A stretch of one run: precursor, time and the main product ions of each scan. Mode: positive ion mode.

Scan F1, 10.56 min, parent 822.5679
(822.5685 100%)
(226.9521 28%)
(158.9650 10%)
(764.5223 7%)
(216.9245 6%)
(265.9628 6%)
(803.2232 5%)
(129.9903 5%)
(764.1985 5%)
(430.9161 5%)
(764.8599 4%)
(362.9250 3%)
(745.5024 3%)
(802.8881 3%)
(819.8125 3%)
(765.1976 3%)
(90.9774 3%)
(496.8336 3%)
(803.5474 3%)
(745.1931 3%)
(496.3316 3%)
(447.3038 3%)
(744.8464 2%)
(226.9164 2%)
(438.2981 2%)
(821.0529 2%)

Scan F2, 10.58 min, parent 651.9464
(651.9464 100%)
(226.9519 57%)
(337.1064 45%)
(648.9336 31%)
(648.6855 31%)
(158.9636 26%)
(648.4410 21%)
(90.9776 15%)
(649.1930 14%)
(243.9429 12%)
(649.4476 11%)
(216.9209 10%)
(362.9265 9%)
(338.1116 8%)
(265.9629 8%)
(242.9249 6%)
(649.6863 6%)
(409.2754 5%)

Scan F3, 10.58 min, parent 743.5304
(226.9519 100%)
(265.9644 91%)
(740.4923 25%)
(727.8830 23%)
(447.2921 22%)
(158.9669 22%)
(740.0072 21%)
(409.2709 20%)
(496.3330 20%)
(129.9881 19%)
(200.9504 18%)
(438.2914 18%)
(740.2469 18%)
(728.9861 17%)
(467.3070 17%)
(401.9341 17%)
(380.2480 15%)
(740.7499 15%)
(724.2490 15%)
(730.4987 15%)
(737.4993 14%)
(739.6786 14%)
(724.5066 13%)
(740.1761 13%)
(583.3965 13%)
(469.9375 13%)
(740.2951 13%)

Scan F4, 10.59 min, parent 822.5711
(822.5703 100%)
(226.9521 21%)
(764.5314 8%)
(265.9659 6%)
(158.9651 5%)
(467.3116 5%)
(764.8522 5%)
(216.9234 5%)
(243.9412 5%)
(764.1889 4%)
(362.9289 4%)
(812.9456 3%)
(745.1745 3%)
(803.2186 3%)
(218.9223 2%)
(744.8533 2%)
(812.3384 2%)
(438.2898 2%)
(409.2689 2%)
(583.8903 2%)
(554.3764 2%)
(765.1901 2%)
(791.9451 2%)
(294.9409 2%)
(447.9000 2%)
(430.9165 2%)

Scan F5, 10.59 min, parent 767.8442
(764.5284 100%)
(764.8619 76%)
(764.1935 59%)
(765.1951 35%)
(226.9520 24%)
(765.5321 17%)
(744.8481 16%)
(745.1777 16%)
(745.5142 13%)
(362.9283 6%)
(158.9654 6%)
(765.7598 5%)
(745.8510 5%)
(765.8636 4%)
(766.0236 3%)
(766.2579 3%)
(430.9143 3%)
(746.1790 3%)
(765.0377 2%)
(764.3896 2%)
(765.7125 2%)
(766.1085 2%)
(764.6747 1%)
(764.9471 1%)
(766.3187 1%)
(765.3143 1%)
(294.9390 1%)
(765.4030 1%)

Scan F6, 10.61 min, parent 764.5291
(764.5291 100%)
(744.8474 13%)
(745.1812 13%)
(226.9522 13%)
(745.5188 10%)
(216.9240 3%)
(745.8486 3%)
(158.9642 3%)
(496.3309 3%)
(748.0998 3%)
(525.3538 2%)
(354.8920 2%)
(746.1922 2%)
(467.3112 2%)
(352.8946 1%)
(362.9294 1%)
(447.2908 1%)
(265.9620 1%)
(351.2248 1%)
(583.3889 1%)
(438.2910 1%)
(748.4964 1%)
(409.2662 1%)
(747.9182 1%)
(739.4930 1%)
(129.9900 1%)
(743.7487 1%)
(748.6996 1%)

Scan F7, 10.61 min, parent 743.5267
(226.9520 100%)
(265.9629 97%)
(740.2407 38%)
(158.9647 24%)
(740.5023 24%)
(467.3103 22%)
(129.9879 20%)
(724.5005 18%)
(200.9524 18%)
(438.2854 18%)
(730.8880 18%)
(554.3716 17%)
(362.9265 16%)
(401.9394 16%)
(741.0018 16%)
(739.7001 16%)
(216.9250 15%)
(730.4929 15%)
(740.0065 15%)
(730.6871 14%)
(739.8936 14%)
(723.9955 14%)
(707.2277 13%)
(724.2513 13%)
(740.0965 13%)
(729.2289 12%)
(729.9919 12%)
(740.1699 11%)

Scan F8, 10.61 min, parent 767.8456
(764.5283 100%)
(764.8621 74%)
(764.1938 62%)
(765.1967 42%)
(226.9525 21%)
(765.5286 17%)
(745.1833 12%)
(744.8409 11%)
(745.5146 8%)
(766.0167 5%)
(362.9249 5%)
(765.8605 4%)
(765.7643 4%)
(745.8487 3%)
(430.9169 3%)
(158.9644 2%)
(294.9405 2%)
(746.1823 2%)
(766.2578 2%)
(765.7115 2%)
(766.1107 2%)
(764.2825 1%)
(765.0211 1%)
(265.9636 1%)
(766.2025 1%)
(764.6342 1%)
(764.0792 1%)
(754.5144 1%)

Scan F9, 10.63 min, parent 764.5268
(764.5289 100%)
(745.1806 9%)
(226.9521 8%)
(744.8453 8%)
(745.5132 6%)
(216.9241 3%)
(745.8427 3%)
(158.9646 2%)
(467.3066 2%)
(409.2669 2%)
(265.9624 2%)
(525.3478 2%)
(218.9197 1%)
(362.9262 1%)
(438.2879 1%)
(496.3322 1%)
(447.2998 1%)
(90.9777 1%)
(352.8962 1%)
(563.3788 1%)
(748.2982 1%)
(380.2438 1%)
(99.0807 1%)
(467.8077 1%)
(737.4999 1%)
(739.4871 1%)
(422.8760 1%)
(679.4576 1%)

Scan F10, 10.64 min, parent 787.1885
(764.5288 100%)
(764.1923 94%)
(764.8614 72%)
(765.1965 36%)
(226.9516 30%)
(745.1818 12%)
(765.5231 12%)
(158.9628 10%)
(765.8735 7%)
(243.9431 7%)
(783.8723 6%)
(745.5088 5%)
(265.9636 5%)
(216.9230 4%)
(379.9142 4%)
(362.9239 4%)
(763.8437 4%)
(766.2059 4%)
(764.0565 4%)
(783.5326 4%)
(744.8366 3%)
(764.3008 3%)
(90.9758 3%)
(757.0996 3%)
(430.9156 3%)
(765.9320 3%)
(785.5438 3%)
(756.9081 3%)

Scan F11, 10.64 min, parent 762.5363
(226.9523 100%)
(745.1850 58%)
(216.9234 43%)
(158.9640 35%)
(265.9627 30%)
(744.8383 27%)
(745.5171 26%)
(352.8972 26%)
(409.2655 24%)
(362.9243 23%)
(420.8848 21%)
(438.2915 18%)
(748.1019 17%)
(679.4489 17%)
(218.9182 16%)
(467.8174 16%)
(748.3021 15%)
(583.3942 15%)
(744.0070 15%)
(467.3211 15%)
(496.3317 14%)
(447.2921 14%)
(743.7509 14%)
(744.2462 14%)
(743.2606 13%)
(90.9790 13%)
(737.5023 13%)
(430.9064 12%)

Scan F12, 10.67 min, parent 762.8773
(226.9513 100%)
(216.9226 50%)
(745.1772 42%)
(467.3127 30%)
(744.8361 23%)
(158.9646 23%)
(745.5175 22%)
(525.3499 21%)
(496.3305 21%)
(352.8963 20%)
(438.2859 19%)
(748.3021 19%)
(265.9633 19%)
(420.8859 16%)
(583.4014 15%)
(447.2920 15%)
(362.9279 14%)
(748.5157 13%)
(525.8518 12%)
(129.9875 12%)
(409.2707 12%)
(745.8455 12%)
(554.8730 12%)
(215.1442 11%)
(505.3382 11%)
(90.9758 10%)
(380.2460 10%)
(679.4684 10%)

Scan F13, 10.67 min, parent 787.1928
(764.5282 100%)
(764.1938 72%)
(764.8632 70%)
(765.1959 31%)
(226.9524 29%)
(765.5213 11%)
(158.9648 10%)
(216.9238 5%)
(447.9011 4%)
(265.9663 4%)
(243.9413 4%)
(745.1938 4%)
(744.8510 4%)
(765.8687 4%)
(783.5210 4%)
(745.5026 3%)
(379.9190 3%)
(430.9088 3%)
(294.9394 3%)
(362.9284 3%)
(783.7253 3%)
(754.5086 2%)
(783.8695 2%)
(784.2120 2%)
(743.7622 2%)
(763.9756 2%)
(227.9579 2%)
(743.5165 2%)

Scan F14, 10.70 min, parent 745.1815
(745.1816 100%)
(226.9516 19%)
(265.9626 15%)
(743.4987 9%)
(743.0144 8%)
(742.7631 7%)
(129.9883 5%)
(200.9524 5%)
(743.2604 5%)
(90.9768 4%)
(158.9664 4%)
(742.5154 3%)
(730.4942 3%)
(730.6907 3%)
(216.9244 3%)
(197.9747 3%)
(729.2329 2%)
(380.2466 2%)
(730.2914 2%)
(409.2722 2%)
(742.2637 2%)
(554.3751 2%)
(467.3090 2%)
(743.3547 2%)
(401.9381 2%)
(736.4974 2%)
(729.7382 2%)
(718.8779 2%)

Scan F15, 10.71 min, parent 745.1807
(745.1817 100%)
(226.9524 20%)
(265.9626 19%)
(743.4935 11%)
(743.0063 11%)
(742.7556 10%)
(158.9654 9%)
(742.5134 7%)
(743.2557 6%)
(129.9896 6%)
(200.9510 5%)
(728.9944 4%)
(362.9272 4%)
(742.7029 4%)
(197.9775 3%)
(730.4871 3%)
(729.4933 3%)
(270.9792 3%)
(729.2440 2%)
(90.9775 2%)
(679.4565 2%)
(719.2934 2%)
(525.3528 2%)
(227.9566 2%)
(401.9389 2%)
(467.3087 2%)
(730.6885 2%)
(175.1380 2%)

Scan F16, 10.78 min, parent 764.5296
(764.5284 100%)
(226.9523 3%)
(467.3128 2%)
(745.1815 1%)
(525.3552 1%)
(438.2880 1%)
(216.9214 1%)
(409.2617 1%)
(554.3745 1%)
(583.3955 1%)
(745.5223 1%)
(744.8428 1%)
(496.8333 1%)
(158.9637 1%)
(380.2462 1%)
(265.9639 1%)
(496.3293 1%)
(612.4078 1%)
(679.4622 1%)
(737.4966 1%)
(389.2518 1%)
(745.8483 1%)
(505.3407 1%)
(438.7907 1%)
(563.3802 1%)
(362.9308 1%)
(447.2917 1%)
(738.5108 1%)

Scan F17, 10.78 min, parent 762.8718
(226.9528 100%)
(216.9237 46%)
(496.3286 38%)
(409.2712 36%)
(525.3494 34%)
(467.3101 31%)
(158.9650 31%)
(447.2949 28%)
(554.3746 27%)
(352.8964 27%)
(745.1829 26%)
(380.2493 25%)
(438.2885 24%)
(737.5051 23%)
(744.0020 22%)
(505.3319 22%)
(679.4583 21%)
(389.2509 20%)
(621.4180 20%)
(438.7880 20%)
(743.4991 19%)
(744.8439 17%)
(218.9167 17%)
(738.5029 16%)
(525.8503 15%)
(420.8844 15%)
(265.9669 15%)
(496.8328 15%)

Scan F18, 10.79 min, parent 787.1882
(764.5294 100%)
(764.1964 96%)
(764.8627 78%)
(765.1962 42%)
(765.5312 22%)
(226.9529 15%)
(765.8660 7%)
(158.9637 4%)
(265.9594 3%)
(243.9440 3%)
(783.5355 2%)
(755.0182 2%)
(784.2114 2%)
(765.6823 2%)
(783.8733 2%)
(447.9079 2%)
(766.1902 2%)
(765.6248 2%)
(765.3282 2%)
(362.9280 2%)
(764.9710 2%)
(765.0425 2%)
(757.3091 1%)
(216.9230 1%)
(242.9258 1%)
(200.9508 1%)
(764.3302 1%)
(754.7531 1%)

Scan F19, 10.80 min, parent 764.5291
(764.5287 100%)
(226.9530 2%)
(467.3083 1%)
(496.3319 1%)
(745.1833 1%)
(438.2855 1%)
(409.2699 1%)
(496.8328 1%)
(216.9229 1%)
(525.3578 1%)
(438.7923 1%)
(554.3736 1%)
(447.2953 1%)
(583.3889 1%)
(737.5060 1%)
(380.2454 1%)
(158.9662 1%)
(748.1103 1%)
(612.4095 1%)
(621.4160 1%)
(244.1677 1%)

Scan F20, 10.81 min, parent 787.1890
(764.5292 100%)
(764.1942 85%)
(764.8625 69%)
(765.1961 31%)
(765.5328 14%)
(226.9527 11%)
(765.8613 5%)
(766.2059 3%)
(362.9257 3%)
(158.9659 2%)
(764.7545 2%)
(765.0963 2%)
(784.2114 2%)
(783.8885 2%)
(243.9412 2%)
(447.9060 2%)
(129.9861 2%)
(265.9612 2%)
(783.5408 2%)
(764.4043 1%)
(764.2894 1%)
(764.9851 1%)
(764.0486 1%)
(783.3075 1%)
(270.9812 1%)
(90.9780 1%)
(242.9272 1%)
(430.9200 1%)

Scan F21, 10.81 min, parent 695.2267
(695.2291 100%)
(226.9519 75%)
(216.9232 31%)
(158.9635 19%)
(218.9232 13%)
(265.9643 11%)
(90.9770 9%)
(692.6690 8%)
(352.8951 7%)
(680.7157 6%)
(692.4666 6%)
(680.9663 6%)
(691.9785 5%)
(680.4727 5%)
(692.2613 5%)
(129.9885 4%)
(294.9351 4%)
(354.8925 4%)
(683.8663 4%)

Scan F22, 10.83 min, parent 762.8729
(226.9519 100%)
(496.3336 38%)
(467.3101 37%)
(409.2665 36%)
(216.9239 35%)
(525.3519 27%)
(744.0034 25%)
(438.2919 22%)
(737.5034 19%)
(438.7896 18%)
(447.2931 18%)
(158.9649 18%)
(743.7590 17%)
(745.1757 17%)
(525.8556 16%)
(621.4193 16%)
(352.8996 15%)
(362.9289 14%)
(554.3718 14%)
(351.2252 13%)
(380.2458 13%)
(313.1953 13%)
(409.7711 13%)
(563.3803 12%)
(496.8315 11%)
(748.2973 11%)

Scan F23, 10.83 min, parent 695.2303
(695.2299 100%)
(226.9523 92%)
(216.9241 52%)
(158.9650 24%)
(90.9779 15%)
(218.9209 14%)
(352.8980 13%)
(680.9738 10%)
(354.8996 9%)
(362.9322 9%)
(692.4584 9%)
(129.9897 8%)
(692.6562 8%)
(692.2285 7%)
(680.7146 6%)
(691.7181 6%)
(680.4628 6%)
(681.2144 6%)
(641.9420 5%)
(693.4753 5%)
(683.8601 5%)
(265.9630 5%)
(692.8638 5%)
(674.7178 5%)
(554.8712 4%)
(679.4655 4%)
(670.9600 4%)

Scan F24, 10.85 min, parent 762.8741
(226.9533 100%)
(216.9229 36%)
(438.2900 36%)
(496.3315 32%)
(467.3126 31%)
(743.7458 25%)
(467.8150 24%)
(447.2937 22%)
(525.3481 22%)
(158.9655 21%)
(380.2466 21%)
(525.8568 21%)
(554.3730 21%)
(352.8971 20%)
(409.2718 19%)
(748.2946 18%)
(737.4993 18%)
(362.9280 17%)
(389.2520 17%)
(496.8329 16%)
(679.4627 15%)
(621.4124 14%)
(743.4981 14%)
(186.1248 13%)
(641.4369 13%)
(583.8994 13%)
(218.9202 12%)
(743.0061 12%)

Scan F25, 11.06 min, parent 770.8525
(226.9523 100%)
(362.9287 23%)
(158.9650 20%)
(265.9635 10%)
(430.9138 9%)
(768.5115 4%)
(768.2731 4%)
(294.9366 3%)
(769.2674 3%)
(90.9767 3%)
(498.8975 3%)
(753.5087 3%)
(227.9574 2%)
(768.9160 2%)
(753.7642 2%)
(129.9904 2%)
(769.1238 2%)
(755.2576 2%)
(733.0117 2%)
(769.1860 2%)
(768.7726 2%)
(744.8571 2%)
(767.7900 2%)
(768.8586 2%)
(754.5213 2%)
(364.9419 2%)
(739.4962 2%)
(768.7150 1%)

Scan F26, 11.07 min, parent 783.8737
(764.5279 100%)
(764.1940 80%)
(764.8613 60%)
(765.1974 30%)
(783.8773 20%)
(765.5298 10%)
(226.9517 10%)
(265.9628 7%)
(780.2768 5%)
(765.8708 4%)
(780.5305 3%)
(780.7793 3%)
(764.3400 3%)
(766.2101 3%)
(158.9653 2%)
(362.9271 2%)
(243.9418 2%)
(764.9557 2%)
(780.0170 2%)
(766.0097 2%)
(197.9776 2%)
(754.7543 2%)
(216.9237 2%)
(90.9776 2%)
(758.8539 2%)
(304.9738 2%)
(129.9898 1%)
(753.0197 1%)

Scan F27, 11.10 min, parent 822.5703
(822.5721 100%)
(226.9526 20%)
(764.5305 20%)
(764.8635 15%)
(764.1948 11%)
(765.1968 8%)
(265.9617 5%)
(158.9639 4%)
(362.9295 4%)
(216.9237 4%)
(791.5373 3%)
(820.7985 3%)
(794.9160 3%)
(820.0627 2%)
(554.8737 2%)
(795.1384 2%)
(812.3232 2%)
(802.7801 2%)
(801.5371 2%)
(790.5312 2%)
(197.9786 2%)
(566.8959 2%)
(786.5289 2%)
(802.0556 2%)
(467.3038 2%)
(438.2903 2%)
(352.8983 2%)
(430.9256 2%)

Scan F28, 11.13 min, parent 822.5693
(822.5724 100%)
(764.5266 19%)
(226.9526 15%)
(764.1967 12%)
(764.8603 11%)
(765.1950 6%)
(430.9182 6%)
(158.9660 5%)
(265.9631 4%)
(362.9306 2%)
(794.9189 2%)
(90.9763 2%)
(795.5447 2%)
(765.5210 2%)
(802.0414 2%)
(802.7827 2%)
(243.9399 2%)
(802.5325 2%)
(438.7837 2%)
(795.1298 2%)
(812.7443 2%)
(802.2789 2%)
(820.9408 2%)
(812.5381 2%)
(498.8992 2%)
(786.7339 2%)
(820.0631 2%)
(786.3127 1%)

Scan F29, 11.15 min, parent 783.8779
(764.5281 100%)
(764.1953 83%)
(783.8755 66%)
(764.8641 63%)
(765.1945 33%)
(226.9520 22%)
(765.5317 17%)
(780.2726 7%)
(158.9657 6%)
(780.5245 6%)
(265.9651 6%)
(780.0247 4%)
(243.9464 4%)
(765.8623 4%)
(129.9890 4%)
(768.5166 3%)
(780.7786 3%)
(781.5291 3%)
(764.6824 3%)
(197.9773 2%)
(721.4846 2%)
(774.3150 2%)
(115.0775 2%)
(765.1056 2%)
(304.9700 2%)
(765.2743 2%)
(438.2898 2%)
(90.9780 2%)

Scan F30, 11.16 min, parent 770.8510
(226.9528 100%)
(362.9279 18%)
(158.9646 17%)
(430.9130 13%)
(769.2678 7%)
(294.9391 6%)
(265.9631 5%)
(227.9568 5%)
(768.7068 4%)
(768.5312 4%)
(90.9778 4%)
(768.9103 3%)
(768.2786 3%)
(769.0221 2%)
(769.1087 2%)
(733.4914 2%)
(754.7571 2%)
(755.0220 2%)
(768.0286 2%)
(768.7756 2%)
(768.8656 2%)
(769.1999 2%)
(758.0154 2%)
(767.5234 2%)
(498.9140 2%)
(721.7485 1%)
(363.9274 1%)
(734.9742 1%)

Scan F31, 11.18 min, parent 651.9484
(651.9480 100%)
(226.9521 34%)
(337.1091 23%)
(158.9655 18%)
(90.9769 15%)
(243.9435 12%)
(107.9674 12%)
(648.4480 7%)
(496.3328 5%)
(648.7782 5%)
(129.9881 5%)
(106.9536 4%)
(338.1097 4%)
(265.9642 4%)
(242.9277 4%)
(270.9703 4%)
(175.9550 4%)

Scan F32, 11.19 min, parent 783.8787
(783.8735 100%)
(764.5289 89%)
(764.1915 77%)
(764.8633 57%)
(765.1967 25%)
(226.9517 20%)
(780.5212 11%)
(765.5322 9%)
(265.9629 8%)
(780.2734 6%)
(780.7757 5%)
(780.0328 5%)
(362.9261 5%)
(765.8669 4%)
(764.7803 4%)
(781.0246 3%)
(129.9891 3%)
(243.9410 3%)
(769.7638 3%)
(430.9166 3%)
(304.9738 3%)
(768.5192 3%)
(769.5241 3%)
(739.6934 3%)
(769.3244 3%)
(242.9286 2%)
(769.0220 2%)
(764.6442 2%)

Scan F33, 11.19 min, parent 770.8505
(226.9522 100%)
(362.9280 27%)
(158.9648 19%)
(430.9147 12%)
(265.9637 11%)
(294.9386 9%)
(768.2800 6%)
(769.2617 6%)
(90.9767 5%)
(129.9877 5%)
(768.7780 5%)
(769.0212 5%)
(768.7213 4%)
(768.9136 4%)
(769.3289 3%)
(754.5072 3%)
(227.9540 3%)
(363.9313 2%)
(757.3125 2%)
(754.7644 2%)
(432.2719 2%)
(755.0165 2%)
(768.5198 2%)
(243.9419 2%)
(216.9251 2%)
(738.7672 2%)
(769.1044 2%)
(200.9538 2%)

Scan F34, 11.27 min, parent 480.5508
(480.5521 100%)
(478.5338 4%)

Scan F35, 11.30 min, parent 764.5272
(764.5278 100%)
(226.9525 12%)
(216.9248 4%)
(158.9641 3%)
(362.9301 2%)
(265.9641 2%)
(90.9768 1%)
(218.9214 1%)
(352.8956 1%)
(739.4988 1%)
(744.2443 1%)
(438.2876 1%)
(496.3263 1%)
(748.1077 1%)
(737.4976 1%)
(748.2991 1%)
(621.4146 1%)
(732.7626 1%)
(380.2456 1%)
(739.6782 1%)
(583.3985 1%)
(99.0809 1%)
(438.7875 1%)
(467.3014 1%)

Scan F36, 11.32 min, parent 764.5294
(764.5285 100%)
(226.9515 14%)
(216.9237 3%)
(158.9660 2%)
(496.8300 2%)
(218.9198 2%)
(747.8992 2%)
(430.9174 1%)
(265.9578 1%)
(90.9779 1%)
(420.8896 1%)
(743.9974 1%)
(739.4931 1%)
(721.6766 1%)
(762.0214 1%)
(422.8860 1%)
(294.9406 1%)
(467.3150 1%)
(746.7733 1%)
(746.9978 1%)
(157.1058 1%)
(744.2382 1%)
(621.4106 1%)
(747.2524 1%)
(362.9281 1%)

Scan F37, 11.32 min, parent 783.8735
(783.8759 100%)
(764.1959 9%)
(764.5272 8%)
(226.9508 8%)
(764.8675 5%)
(265.9639 3%)
(765.2018 3%)
(780.5259 3%)
(780.2792 2%)
(769.5125 2%)
(780.0208 2%)
(304.9747 2%)
(496.3339 1%)
(765.5328 1%)
(768.7184 1%)
(362.9257 1%)
(158.9629 1%)
(769.7670 1%)
(769.2653 1%)
(780.7808 1%)
(768.5205 1%)
(90.9776 1%)
(583.3883 1%)
(737.4978 1%)
(389.2517 1%)
(401.9373 1%)
(117.0920 1%)
(438.2856 1%)

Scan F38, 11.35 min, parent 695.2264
(695.2297 100%)
(226.9518 46%)
(216.9238 19%)
(158.9668 14%)
(680.7254 13%)
(693.4614 11%)
(680.9704 11%)
(218.9230 9%)
(352.8946 6%)
(692.4653 6%)
(681.4666 6%)
(90.9776 5%)
(693.0632 5%)
(693.2563 5%)
(200.9517 5%)
(680.4774 4%)
(692.6619 4%)
(265.9662 4%)
(420.8846 4%)
(227.9571 4%)
(362.9247 3%)
(681.2184 3%)
(294.9409 3%)
(129.9887 3%)
(663.4500 3%)
(217.0847 3%)
(467.3105 3%)
(487.3218 3%)

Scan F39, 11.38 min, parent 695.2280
(695.2288 100%)
(226.9522 57%)
(216.9223 32%)
(158.9639 15%)
(680.7098 10%)
(680.4661 8%)
(680.9703 7%)
(692.8704 7%)
(352.8963 6%)
(692.4727 6%)
(692.6687 5%)
(218.9204 5%)
(525.3451 5%)
(362.9275 4%)
(90.9771 4%)
(693.4739 4%)
(681.4778 4%)
(217.0802 3%)
(265.9620 3%)
(129.9894 3%)
(80.9439 3%)
(693.6520 3%)
(438.2917 3%)
(691.9755 3%)

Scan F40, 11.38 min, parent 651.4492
(226.9523 100%)
(651.4492 89%)
(158.9637 47%)
(337.1059 43%)
(243.9425 26%)
(648.4435 17%)
(129.9876 16%)
(107.9686 16%)
(90.9766 15%)
(362.9299 15%)
(649.4363 13%)
(265.9625 11%)
(175.9543 9%)
(648.1108 9%)
(242.9263 9%)
(379.9179 8%)
(135.0031 8%)

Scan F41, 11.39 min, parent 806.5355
(783.8772 100%)
(783.5405 75%)
(226.9516 58%)
(784.2099 56%)
(784.5464 34%)
(265.9625 25%)
(784.8797 17%)
(158.9651 13%)
(362.9281 10%)
(430.9167 8%)
(401.9381 6%)
(785.2122 6%)
(129.9886 5%)
(804.5455 4%)
(294.9352 4%)
(777.5222 4%)
(802.8762 4%)
(90.9776 4%)
(764.8710 3%)
(794.9269 3%)
(790.5254 3%)
(804.1454 3%)
(803.5526 3%)
(804.7987 3%)
(803.2363 3%)
(777.7131 3%)
(804.3430 3%)
(764.1948 2%)

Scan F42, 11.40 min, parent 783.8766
(783.8754 100%)
(226.9540 4%)
(764.5241 3%)
(764.1948 3%)
(764.8632 2%)
(265.9641 2%)
(467.3071 2%)
(769.2736 2%)
(780.2834 1%)
(447.2924 1%)
(780.5195 1%)
(768.2963 1%)
(409.2621 1%)
(362.9267 1%)
(780.0328 1%)
(769.5194 1%)
(525.8514 1%)
(525.3570 1%)
(768.5231 1%)
(496.3265 1%)
(765.2056 1%)
(781.0215 1%)
(641.9399 1%)
(158.9666 1%)
(563.3748 1%)
(117.0916 1%)
(554.8777 1%)
(186.1254 1%)

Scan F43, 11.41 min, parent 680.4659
(680.4687 100%)
(226.9525 26%)
(365.1350 20%)
(158.9672 15%)
(663.4457 14%)
(200.9538 12%)
(677.7183 9%)
(135.0035 9%)
(430.9150 8%)
(678.2302 7%)
(216.9216 7%)
(270.9760 7%)
(677.4669 6%)
(90.9764 6%)
(129.9864 6%)
(337.1026 6%)
(678.8440 6%)
(265.9634 6%)
(663.6968 6%)
(243.9442 6%)
(678.4500 6%)
(663.1832 6%)

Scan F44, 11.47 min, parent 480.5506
(480.5511 100%)
(129.9899 3%)

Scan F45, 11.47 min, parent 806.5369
(783.8762 100%)
(783.5416 81%)
(784.2081 56%)
(226.9525 39%)
(784.5461 33%)
(265.9627 19%)
(784.8787 15%)
(362.9255 9%)
(785.2089 8%)
(158.9653 7%)
(430.9158 7%)
(401.9381 5%)
(469.9267 3%)
(804.1335 3%)
(803.2196 3%)
(804.8038 3%)
(294.9404 3%)
(783.7702 3%)
(803.8946 3%)
(129.9872 3%)
(795.1339 3%)
(777.5253 2%)
(790.2922 2%)
(769.7584 2%)
(803.5502 2%)
(783.7226 2%)
(197.9783 2%)
(791.0530 2%)

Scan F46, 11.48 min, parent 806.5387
(783.8752 100%)
(783.5413 77%)
(784.2114 64%)
(226.9520 38%)
(784.5466 35%)
(265.9637 21%)
(784.8803 17%)
(362.9264 8%)
(785.2203 7%)
(430.9189 6%)
(401.9408 6%)
(158.9647 5%)
(803.5575 4%)
(803.2339 3%)
(294.9376 3%)
(790.5440 3%)
(129.9904 3%)
(777.3163 3%)
(803.9357 3%)
(90.9769 3%)
(469.9242 3%)
(498.9060 2%)
(804.5400 2%)
(783.7168 2%)
(784.0748 2%)
(764.1915 2%)
(794.9212 2%)
(791.0294 2%)

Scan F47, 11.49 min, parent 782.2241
(226.9523 100%)
(779.2861 72%)
(265.9652 68%)
(779.5320 58%)
(467.3104 41%)
(780.5262 37%)
(780.2639 36%)
(304.9742 36%)
(780.0261 36%)
(768.5185 35%)
(779.7850 33%)
(438.2901 32%)
(779.0381 31%)
(554.3693 30%)
(496.3289 30%)
(525.3503 28%)
(764.5286 23%)
(447.2926 23%)
(768.9180 23%)
(768.7072 21%)
(158.9644 20%)
(362.9252 19%)
(769.5117 19%)
(409.2706 18%)
(769.2667 17%)
(737.5030 17%)
(779.2039 16%)
(430.9182 15%)

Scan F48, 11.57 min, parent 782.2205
(265.9659 100%)
(226.9520 86%)
(779.5316 73%)
(779.2802 71%)
(779.0296 70%)
(780.2709 65%)
(768.5192 51%)
(769.5170 50%)
(780.0312 48%)
(779.7833 47%)
(780.5223 43%)
(409.2708 40%)
(496.3202 39%)
(768.7167 39%)
(467.3108 35%)
(158.9671 33%)
(737.4987 33%)
(117.0931 31%)
(778.5320 30%)
(525.3494 30%)
(438.2923 28%)
(380.2487 28%)
(304.9733 27%)
(467.8173 27%)
(389.2559 26%)
(525.8579 24%)
(747.2513 24%)
(766.1023 24%)

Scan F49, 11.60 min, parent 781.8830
(226.9529 100%)
(779.2816 70%)
(779.5353 69%)
(265.9639 68%)
(779.0322 61%)
(780.2819 50%)
(438.2881 47%)
(768.7120 45%)
(409.2687 39%)
(779.7847 36%)
(467.3095 36%)
(158.9655 35%)
(467.8080 31%)
(554.3776 31%)
(496.3279 28%)
(780.0468 27%)
(768.5102 25%)
(769.1102 25%)
(380.2456 24%)
(554.8790 22%)
(778.5384 22%)
(525.3502 21%)
(409.7682 21%)
(780.0145 20%)
(747.5037 20%)
(768.9221 20%)
(304.9742 19%)

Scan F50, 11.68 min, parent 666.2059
(226.9518 100%)
(666.2050 67%)
(158.9651 35%)
(663.4644 23%)
(362.9280 15%)
(265.9634 14%)
(129.9892 11%)
(664.4559 8%)
(90.9791 7%)
(430.9073 5%)
(622.0294 5%)
(651.6900 5%)
(294.9417 4%)

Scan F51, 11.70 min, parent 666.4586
(226.9522 100%)
(666.4604 67%)
(158.9645 31%)
(663.4630 20%)
(265.9622 10%)
(90.9767 10%)
(216.9220 8%)
(664.4628 7%)
(362.9313 7%)
(129.9892 7%)
(651.6959 6%)
(651.9514 5%)
(311.2984 5%)
(197.9814 4%)
(255.9300 4%)
(294.9387 4%)

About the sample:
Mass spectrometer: impact
Study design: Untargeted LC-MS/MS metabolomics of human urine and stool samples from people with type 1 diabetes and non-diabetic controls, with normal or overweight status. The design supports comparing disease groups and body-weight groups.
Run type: blank
Method: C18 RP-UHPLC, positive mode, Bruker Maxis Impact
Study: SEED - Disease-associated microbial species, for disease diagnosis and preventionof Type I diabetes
